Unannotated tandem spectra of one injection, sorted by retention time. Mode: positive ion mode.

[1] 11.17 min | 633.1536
(225.0467 12.6)
(250.1588 16.0)
(251.1724 7.7)
(252.1762 8.0)
(253.1819 12.4)
(280.0648 7.6)
(310.1107 35.6)
(311.1124 10.4)
(324.0821 7.9)
(338.0341 10.6)
(338.1038 94.9)
(339.1086 11.1)
(340.1165 21.1)
(373.0952 8.1)
(587.2569 21.2)
(589.2717 100.0)
(590.2709 27.3)
(633.1497 44.9)

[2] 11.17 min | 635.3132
(196.1140 3.5)
(250.1576 4.5)
(252.1751 14.4)
(310.1094 22.3)
(311.1096 4.7)
(338.1031 82.9)
(339.1050 11.1)
(340.1166 14.8)
(374.0903 3.4)
(521.2108 5.1)
(587.2519 12.2)
(588.2736 4.6)
(589.2714 73.7)
(590.2687 24.8)
(591.2787 8.0)
(633.1508 25.4)
(633.2940 25.1)
(635.3135 100.0)

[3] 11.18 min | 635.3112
(195.1096 7.3)
(250.1623 6.5)
(252.1738 9.9)
(310.1083 41.2)
(338.1029 76.8)
(339.1106 9.6)
(340.1230 7.5)
(341.1152 8.7)
(390.1281 14.2)
(587.2519 9.9)
(588.2623 7.3)
(589.1913 4.9)
(589.2693 98.6)
(590.2747 31.7)
(591.2777 4.9)
(633.1529 10.9)
(633.2910 16.7)
(635.3093 100.0)

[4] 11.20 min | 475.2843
(173.0606 3.8)
(215.0383 4.2)
(243.0576 2.8)
(245.0807 3.7)
(257.0800 17.6)
(259.0993 9.4)
(271.0965 2.9)
(273.1170 3.0)
(297.1097 2.7)
(311.1275 3.7)
(313.1412 51.3)
(314.1450 11.0)
(315.1580 2.9)
(342.1230 2.8)
(407.2221 4.1)
(419.2224 8.0)
(472.2539 8.9)
(475.2849 100.0)

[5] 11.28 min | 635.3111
(173.9811 6.3)
(195.1041 6.7)
(196.1313 7.3)
(252.1763 41.9)
(310.1109 40.5)
(311.1024 8.7)
(322.1144 6.5)
(335.0253 6.7)
(338.1056 100.0)
(339.1061 22.3)
(340.1096 10.3)
(340.1362 9.1)
(390.1236 12.6)
(587.2502 6.9)
(589.2664 60.7)
(590.2753 31.0)
(633.1396 6.7)
(635.3129 83.0)

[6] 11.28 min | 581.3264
(106.0731 1.8)
(120.0268 2.0)
(145.1000 1.4)
(147.1183 2.9)
(199.1069 1.7)
(233.0414 1.3)
(240.1425 1.8)
(252.0298 1.9)
(265.0862 12.3)
(266.0894 2.4)
(284.9979 1.5)
(297.1059 1.3)
(306.1222 1.3)
(310.3062 1.3)
(339.2208 1.9)
(350.1262 1.4)
(573.1705 1.4)
(581.3238 100.0)

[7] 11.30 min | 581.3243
(140.0734 1.2)
(160.8391 1.2)
(167.1144 2.0)
(177.1260 1.5)
(215.0963 1.1)
(264.9270 1.2)
(265.0837 17.7)
(266.0884 3.1)
(280.1191 1.3)
(319.0205 1.3)
(339.2310 3.7)
(348.1279 1.3)
(399.9947 1.2)
(490.9285 1.2)
(512.2434 1.8)
(578.5202 1.7)
(579.3272 2.1)
(581.3229 100.0)

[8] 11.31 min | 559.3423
(165.0683 10.3)
(203.0307 11.7)
(279.1037 39.0)
(299.2371 18.2)
(306.1193 10.7)
(307.1340 9.1)
(315.0981 13.2)
(317.1123 10.3)
(318.1200 12.0)
(321.1157 26.4)
(333.1080 15.1)
(375.1730 9.3)
(390.1757 9.3)
(523.3409 9.3)
(541.3318 100.0)
(542.3384 47.8)
(557.3406 12.4)
(559.3412 46.4)

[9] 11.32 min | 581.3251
(81.0291 1.7)
(101.0698 2.4)
(132.9902 1.7)
(257.1052 1.7)
(265.0848 31.1)
(266.0901 2.3)
(268.8428 2.7)
(292.0989 1.9)
(313.1462 2.2)
(321.1405 2.0)
(349.1475 5.1)
(351.8739 2.2)
(478.6768 1.9)
(511.1902 2.6)
(513.2682 1.8)
(578.3170 1.9)
(579.3226 2.5)
(581.3243 100.0)

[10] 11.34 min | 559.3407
(95.0863 31.4)
(189.0927 19.1)
(235.1329 21.6)
(272.0859 18.1)
(276.0749 17.7)
(277.0888 17.7)
(279.1041 44.1)
(285.1111 26.5)
(305.1177 20.1)
(317.1133 50.5)
(331.1337 29.9)
(333.1123 29.9)
(365.1052 19.1)
(391.1947 20.1)
(541.3328 100.0)
(542.3309 38.2)
(543.3231 25.5)
(559.3450 69.6)

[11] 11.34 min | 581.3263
(109.0774 2.2)
(168.0469 2.6)
(184.8947 1.9)
(189.0558 2.0)
(229.0387 2.1)
(229.0846 2.0)
(231.1056 2.4)
(245.1257 2.3)
(265.0817 18.1)
(269.1815 3.1)
(292.9582 2.1)
(306.2219 2.0)
(338.3446 2.0)
(346.0627 2.4)
(438.0256 2.4)
(474.7198 3.0)
(503.9246 1.9)
(581.3237 100.0)

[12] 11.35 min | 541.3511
(121.0292 100.0)
(122.0295 9.6)
(189.0898 15.0)
(335.1244 4.8)
(497.2667 80.0)
(498.2723 38.2)
(499.2675 9.5)

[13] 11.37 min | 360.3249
(109.1030 8.7)
(122.1066 7.3)
(138.0462 5.1)
(176.9914 9.5)
(184.8897 6.2)
(190.9070 5.1)
(213.0134 9.5)
(213.0593 5.7)
(230.2043 7.6)
(249.9435 6.8)
(258.0953 7.9)
(283.0686 6.8)
(294.0297 9.5)
(308.8871 6.0)
(311.9941 7.3)
(326.7015 6.2)
(335.8141 6.2)
(360.3280 100.0)

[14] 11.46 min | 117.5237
(94.9424 100.0)

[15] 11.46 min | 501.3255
(194.0954 4.4)
(220.1152 5.7)
(221.1189 4.2)
(234.1276 9.3)
(235.1359 19.9)
(250.1597 100.0)
(251.1604 23.0)

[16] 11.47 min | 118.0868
(76.9301 4.5)
(118.0869 100.0)

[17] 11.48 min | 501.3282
(184.8918 11.4)
(194.0964 6.3)
(206.1003 6.6)
(220.1162 12.0)
(221.1191 6.9)
(234.1321 12.1)
(235.1347 25.9)
(243.0705 5.1)
(248.1321 4.9)
(250.1607 100.0)
(250.9881 4.9)
(251.1670 21.7)
(255.1032 4.8)
(319.2147 5.1)
(453.8334 4.8)
(473.8495 5.4)
(499.2982 4.6)
(501.3292 4.9)

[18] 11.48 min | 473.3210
(115.9660 6.5)
(173.0324 9.5)
(229.0645 6.3)
(246.0276 6.5)
(246.1141 8.7)
(249.0652 35.7)
(250.0668 7.1)
(305.0951 8.0)
(305.1324 56.9)
(306.1367 22.5)
(313.1436 10.4)
(361.1938 100.0)
(362.1957 14.9)
(393.2028 6.7)
(417.2547 39.0)
(418.2576 16.2)
(433.3584 6.3)
(473.3183 85.5)

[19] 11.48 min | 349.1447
(201.9730 13.5)
(202.8971 6.4)
(216.8984 7.1)
(249.1933 8.9)
(263.8981 5.7)
(300.0446 8.2)
(304.0439 5.0)
(306.2017 7.5)
(306.8994 6.4)
(311.7675 4.3)
(329.1236 8.2)
(349.1404 100.0)

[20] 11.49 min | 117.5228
(94.9429 100.0)
(113.0189 76.9)

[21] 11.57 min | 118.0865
(76.9312 4.3)
(118.0863 100.0)

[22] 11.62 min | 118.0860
(82.0642 7.4)
(97.0120 9.7)
(115.9650 6.8)
(118.0865 100.0)

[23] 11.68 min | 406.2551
(99.0456 25.1)
(127.0529 15.0)
(186.0476 16.4)
(218.0313 24.2)
(233.9982 17.9)
(251.0782 15.9)
(299.0746 14.5)
(376.7548 15.0)
(385.7396 100.0)
(386.2484 42.0)
(386.7430 37.2)
(386.9550 18.4)
(387.2453 23.2)
(394.7413 69.1)
(395.2510 25.1)
(395.7360 25.6)
(396.2462 42.0)
(396.7396 33.3)

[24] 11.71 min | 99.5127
(88.0035 44.0)
(92.9470 25.3)
(97.0126 100.0)

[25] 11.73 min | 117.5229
(88.9356 100.0)
(94.9463 95.6)

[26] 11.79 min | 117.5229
(76.0535 100.0)
(94.9454 65.7)
(115.9665 85.7)

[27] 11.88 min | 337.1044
(80.9438 8.5)
(95.0855 8.5)
(200.8641 6.6)
(203.1839 8.9)
(226.9460 8.9)
(237.2551 6.6)
(267.2670 5.4)
(286.8810 8.1)
(296.3234 7.3)
(299.1555 8.9)
(300.8221 10.8)
(310.8406 8.1)
(311.7511 6.6)
(311.8709 6.2)
(313.8607 6.2)
(317.2137 10.8)
(329.8879 15.1)
(337.1060 100.0)

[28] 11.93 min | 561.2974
(121.0298 11.6)
(133.0969 7.9)
(163.9154 9.4)
(165.9536 10.8)
(244.0911 10.8)
(286.1649 11.6)
(303.9347 8.3)
(337.1090 8.3)
(362.7950 14.8)
(381.2096 19.1)
(382.2123 14.8)
(403.1870 81.9)
(404.1947 16.6)
(405.1950 17.0)
(421.2033 9.0)
(432.9915 8.7)
(553.6147 9.0)
(561.3026 100.0)

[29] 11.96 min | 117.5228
(76.9314 51.6)
(94.9422 45.2)
(112.9526 100.0)
(113.0234 96.8)

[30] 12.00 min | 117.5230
(93.9466 66.7)
(94.9425 100.0)

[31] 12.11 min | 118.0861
(94.9406 4.1)
(118.0870 100.0)

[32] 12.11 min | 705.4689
(101.0695 3.2)
(153.0917 3.8)
(161.1235 3.0)
(190.9977 3.0)
(196.1121 3.3)
(197.0328 3.0)
(329.2744 4.5)
(344.2811 4.2)
(507.2705 3.2)
(551.2313 3.3)
(572.2906 4.0)
(574.4659 5.3)
(575.4462 3.6)
(575.5071 13.2)
(576.5140 18.4)
(577.5082 7.6)
(670.1411 3.6)
(705.4733 100.0)

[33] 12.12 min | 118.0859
(74.9384 6.2)
(76.9333 8.7)
(94.9369 6.2)
(112.9518 7.6)
(118.0861 100.0)

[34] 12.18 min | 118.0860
(94.9473 8.8)
(98.0759 6.8)
(118.0875 100.0)

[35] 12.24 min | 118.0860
(75.0542 6.7)
(76.9339 11.5)
(118.0859 100.0)

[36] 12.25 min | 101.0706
(98.0073 5.0)
(101.0701 100.0)

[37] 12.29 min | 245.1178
(109.1019 7.7)
(131.0522 9.1)
(132.0462 8.0)
(136.0723 7.7)
(146.0579 11.7)
(160.0501 9.5)
(162.9084 21.2)
(186.8852 11.7)
(188.0416 7.7)
(189.0571 34.7)
(190.0564 16.8)
(195.9633 9.5)
(199.9891 10.2)
(200.1189 10.9)
(201.1353 10.6)
(202.0580 11.7)
(234.9003 7.7)
(245.1151 100.0)

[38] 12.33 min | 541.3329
(283.0966 5.1)
(283.1366 4.6)
(283.2798 4.4)
(313.1456 5.1)
(325.1428 13.7)
(326.1479 4.1)
(339.1636 9.7)
(353.2048 5.7)
(381.2072 100.0)
(382.2063 19.0)
(541.3320 49.9)

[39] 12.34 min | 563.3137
(337.1022 2.3)
(403.1880 57.2)
(404.1933 18.7)
(563.3113 100.0)

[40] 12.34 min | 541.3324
(313.1452 5.3)
(325.1453 10.2)
(339.1598 7.6)
(353.2172 4.8)
(381.2068 100.0)
(382.2087 21.0)
(541.3331 41.9)

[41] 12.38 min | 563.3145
(403.1903 52.3)
(404.1950 12.4)
(563.3139 100.0)

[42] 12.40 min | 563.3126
(146.9223 3.2)
(165.9951 2.8)
(282.2790 4.9)
(284.8176 4.8)
(299.3044 2.6)
(310.3038 4.0)
(311.3282 2.7)
(344.0571 2.7)
(351.2084 2.8)
(354.9029 5.8)
(361.1420 3.1)
(403.1320 3.1)
(403.1900 58.5)
(404.1884 9.3)
(405.1926 5.5)
(504.8530 2.8)
(561.3412 3.3)
(563.3137 100.0)

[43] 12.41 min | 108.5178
(77.7076 90.9)
(97.0130 93.9)
(106.0129 100.0)

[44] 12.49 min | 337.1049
(95.0865 5.8)
(147.1151 6.7)
(149.1030 6.4)
(161.1359 6.1)
(271.0193 6.4)
(290.8585 4.6)
(295.1445 7.0)
(308.8695 4.9)
(320.1983 4.1)
(334.3674 3.8)
(335.1508 3.2)
(335.1909 6.1)
(335.2608 15.1)
(337.1016 100.0)

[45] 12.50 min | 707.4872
(166.0949 3.0)
(184.9829 1.1)
(190.9053 1.1)
(203.1792 1.1)
(206.8972 1.0)
(274.1046 1.1)
(331.7469 1.2)
(368.8424 1.1)
(373.2454 2.3)
(458.0509 1.2)
(468.7447 1.0)
(573.4897 1.1)
(578.5363 1.1)
(683.0028 1.4)
(704.4741 1.4)
(704.9625 1.4)
(705.3611 1.7)
(707.4847 100.0)

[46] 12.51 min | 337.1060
(95.0838 7.1)
(111.0607 11.2)
(150.0924 7.6)
(158.9660 11.7)
(173.1083 7.4)
(174.8819 6.3)
(184.8898 10.4)
(222.0765 5.2)
(242.8532 6.8)
(246.8786 9.0)
(254.8691 8.7)
(276.1376 6.0)
(290.8006 6.5)
(290.8974 7.4)
(335.1173 7.9)
(335.1736 11.2)
(335.2124 7.6)
(337.1027 100.0)

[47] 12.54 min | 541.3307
(313.1458 5.7)
(325.1457 7.4)
(339.1621 9.5)
(381.2080 100.0)
(382.2112 26.5)
(383.2137 4.3)
(539.3142 12.9)
(541.3280 86.1)

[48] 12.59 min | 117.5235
(76.9352 100.0)
(85.0435 28.6)
(94.9467 39.6)

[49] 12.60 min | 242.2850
(117.0771 17.9)
(128.0609 23.2)
(133.9739 29.5)
(141.9594 24.2)
(172.0497 23.2)
(173.0588 16.8)
(175.0400 77.9)
(177.0535 20.0)
(187.0439 43.2)
(189.0567 100.0)
(196.0801 30.5)
(199.0596 20.0)
(201.0536 60.0)
(202.8986 25.3)
(212.1158 25.3)
(228.8909 23.2)
(233.9062 24.2)
(238.8786 16.8)

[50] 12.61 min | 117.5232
(116.9720 100.0)
(117.0709 9.3)
(117.9586 24.0)
(117.9788 37.2)

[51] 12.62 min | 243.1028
(131.0564 25.6)
(143.0834 11.0)
(152.0561 11.0)
(160.9470 9.6)
(161.0610 15.5)
(179.9601 12.3)
(180.9106 11.0)
(184.8875 20.1)
(189.0562 39.3)
(190.0556 10.5)
(201.0535 24.7)
(202.0514 10.0)
(217.0764 12.8)
(220.0264 10.0)
(227.0637 11.0)
(228.8802 12.3)
(229.0224 12.8)
(243.1041 100.0)

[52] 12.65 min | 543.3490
(325.1440 7.9)
(339.1585 7.6)
(353.2143 5.5)
(381.2086 100.0)
(382.2113 22.1)
(383.2112 5.9)
(543.3488 87.7)

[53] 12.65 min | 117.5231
(115.9648 100.0)

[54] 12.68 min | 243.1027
(116.9703 9.1)
(117.9675 8.2)
(126.9623 9.1)
(173.0686 14.4)
(174.0684 9.1)
(175.0425 10.5)
(177.0342 9.1)
(178.9680 14.7)
(186.0728 8.5)
(189.0554 40.5)
(190.0575 9.8)
(214.1102 10.5)
(220.8787 8.5)
(228.0786 9.1)
(229.0891 15.0)
(233.9025 15.0)
(238.8797 13.4)
(243.1042 100.0)

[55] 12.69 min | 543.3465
(95.0873 6.2)
(199.0854 6.1)
(209.0667 6.6)
(241.0828 6.8)
(255.0983 7.3)
(283.0912 9.5)
(283.1455 8.0)
(298.1670 6.4)
(311.2447 6.1)
(313.1450 21.1)
(323.1183 6.4)
(325.1457 12.1)
(339.1607 9.2)
(381.2079 80.8)
(382.2126 29.6)
(383.2121 8.8)
(487.2761 6.8)
(543.3424 100.0)

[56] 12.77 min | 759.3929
(276.2724 100.0)
(277.2786 39.8)
(297.1195 39.8)
(365.1725 26.2)
(555.2075 24.4)
(556.2100 31.0)
(567.2022 25.8)
(576.5380 48.3)
(622.2576 29.2)
(623.2664 41.0)
(635.2693 38.4)
(690.3037 25.1)
(691.3269 44.7)
(692.3523 28.1)
(703.3383 28.8)
(738.5790 30.6)
(739.5952 29.2)
(759.4007 60.9)

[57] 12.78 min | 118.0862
(94.9404 4.2)
(118.0864 100.0)

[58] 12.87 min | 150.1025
(80.9462 16.8)
(111.0645 5.9)
(122.9789 5.9)
(133.9281 6.4)
(150.1005 100.0)

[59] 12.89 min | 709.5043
(90.9789 2.5)
(174.1031 2.0)
(184.8892 1.8)
(206.8738 1.9)
(259.1999 2.3)
(305.8388 1.9)
(306.1123 2.3)
(343.7725 2.5)
(401.1104 2.0)
(439.2386 1.9)
(498.0932 2.1)
(534.4926 2.0)
(567.5091 4.1)
(587.5190 2.3)
(608.8741 2.3)
(612.0507 1.9)
(706.4630 2.2)
(709.5047 100.0)

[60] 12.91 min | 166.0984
(80.9476 13.8)
(83.0576 12.1)
(83.1012 6.3)
(91.0569 11.5)
(109.0776 10.9)
(122.0589 7.5)
(124.0851 40.8)
(125.0784 10.9)
(138.9816 17.8)
(141.1603 6.9)
(148.0846 10.3)
(150.0565 10.9)
(166.1019 100.0)

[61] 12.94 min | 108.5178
(95.5115 100.0)
(100.5089 70.6)
(106.0155 76.5)
(108.5174 100.0)

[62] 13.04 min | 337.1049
(81.0675 7.3)
(103.0755 5.8)
(107.9724 9.3)
(136.0883 9.0)
(228.8824 5.0)
(239.0721 4.4)
(244.8500 5.0)
(252.8393 5.0)
(303.3144 8.2)
(306.8916 9.6)
(315.2410 6.7)
(320.9634 4.7)
(323.8432 8.2)
(335.2533 10.5)
(337.1059 100.0)

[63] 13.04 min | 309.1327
(82.9466 9.4)
(109.1008 9.8)
(155.0570 5.6)
(241.0120 6.8)
(242.0140 11.1)
(262.8664 9.8)
(282.9039 8.5)
(307.1191 11.5)
(309.1302 100.0)

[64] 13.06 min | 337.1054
(80.9467 12.9)
(81.0663 6.7)
(93.0723 9.4)
(119.0850 6.3)
(163.1504 10.6)
(203.9809 10.2)
(236.1627 6.3)
(244.0677 11.8)
(247.1059 6.7)
(256.1158 8.2)
(268.0696 5.9)
(312.9380 10.6)
(318.9273 8.2)
(319.2756 7.1)
(335.2307 9.0)
(337.1064 100.0)

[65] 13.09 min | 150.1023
(80.9455 25.0)
(82.9466 8.0)
(84.0803 8.9)
(92.0525 5.4)
(109.0770 18.8)
(110.0683 7.6)
(120.9636 9.8)
(121.0304 11.6)
(126.9683 11.2)
(131.0478 13.0)
(131.9615 13.8)
(133.0588 11.2)
(135.0707 14.3)
(137.0919 7.6)
(150.1054 100.0)

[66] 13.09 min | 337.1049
(83.0839 5.9)
(98.1000 13.3)
(111.0790 10.0)
(137.1320 9.6)
(148.9778 9.2)
(162.0588 9.6)
(169.0110 9.2)
(176.1148 7.0)
(191.9773 11.8)
(243.1006 9.2)
(256.2548 8.9)
(268.9597 6.6)
(278.0058 5.9)
(319.0267 9.6)
(335.1129 7.0)
(335.2215 9.6)
(335.2560 5.5)
(337.1011 100.0)

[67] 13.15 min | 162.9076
(108.0828 47.8)
(116.9687 41.3)
(117.9792 100.0)
(118.9655 45.7)
(119.9684 100.0)
(122.0708 89.1)
(123.0894 39.1)
(124.0884 45.7)
(127.9743 45.7)
(133.9861 65.2)
(136.0170 37.0)
(148.0880 50.0)
(149.0750 54.3)

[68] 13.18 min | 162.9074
(117.9783 62.8)
(120.9413 48.6)
(121.0774 68.6)
(123.0899 68.6)
(126.9667 62.8)
(134.9609 51.4)
(143.9641 60.0)
(148.0861 100.0)

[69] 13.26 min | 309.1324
(80.9474 10.6)
(90.9765 7.8)
(107.9677 8.1)
(157.9320 8.1)
(158.9642 3.9)
(161.9592 6.4)
(172.9812 7.1)
(218.8995 6.0)
(240.9664 4.9)
(253.1696 7.8)
(267.1044 7.1)
(269.0716 6.4)
(275.1692 8.1)
(283.8464 7.1)
(285.1047 6.0)
(292.1033 7.1)
(307.0284 9.9)
(309.1318 100.0)

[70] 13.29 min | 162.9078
(116.9684 25.6)
(117.9754 51.1)
(118.0641 55.8)
(121.0774 48.8)
(121.1065 53.5)
(122.0864 58.1)
(123.0555 37.2)
(124.0874 41.9)
(127.9760 44.2)
(135.0868 48.8)
(135.9872 44.2)
(137.0728 72.1)
(147.0902 100.0)
(162.9050 97.6)

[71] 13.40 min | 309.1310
(80.9479 22.0)
(90.9750 7.5)
(108.9890 9.0)
(135.0343 6.5)
(140.9030 11.2)
(162.1290 9.9)
(168.0863 6.2)
(168.1844 7.8)
(170.1273 6.5)
(196.1727 9.6)
(222.9845 8.1)
(230.8919 6.2)
(236.8829 6.8)
(246.9645 7.8)
(251.0014 6.2)
(258.9211 7.1)
(288.0036 7.8)
(309.1301 100.0)

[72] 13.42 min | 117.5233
(76.9338 100.0)
(93.9529 56.5)

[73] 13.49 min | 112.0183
(78.9969 6.2)
(80.9983 7.6)
(85.9934 6.5)
(86.0567 6.9)
(88.0056 25.4)
(88.9617 10.6)
(89.0012 8.1)
(97.0095 100.0)
(98.0067 39.3)
(100.0145 12.5)
(101.0106 6.0)
(102.9588 8.5)
(105.9953 7.4)
(106.0151 49.4)
(107.0126 40.2)
(109.0170 14.6)
(110.0166 6.7)
(112.0181 21.0)

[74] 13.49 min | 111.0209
(88.0023 34.1)
(89.0031 13.9)
(97.0090 100.0)
(98.0052 12.3)
(100.0115 12.6)
(101.0909 5.2)
(106.0151 56.8)
(107.0131 30.9)
(109.0182 29.0)
(111.0208 22.7)

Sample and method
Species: Citrus sinensis
MS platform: maXis 4G
Preparation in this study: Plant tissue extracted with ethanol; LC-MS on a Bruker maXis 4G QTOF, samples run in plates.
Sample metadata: strain: Parson Brown; health: Sick; material: Roots; genotype: rootstock: Sour Orange; hlb disease rating: 4
Title: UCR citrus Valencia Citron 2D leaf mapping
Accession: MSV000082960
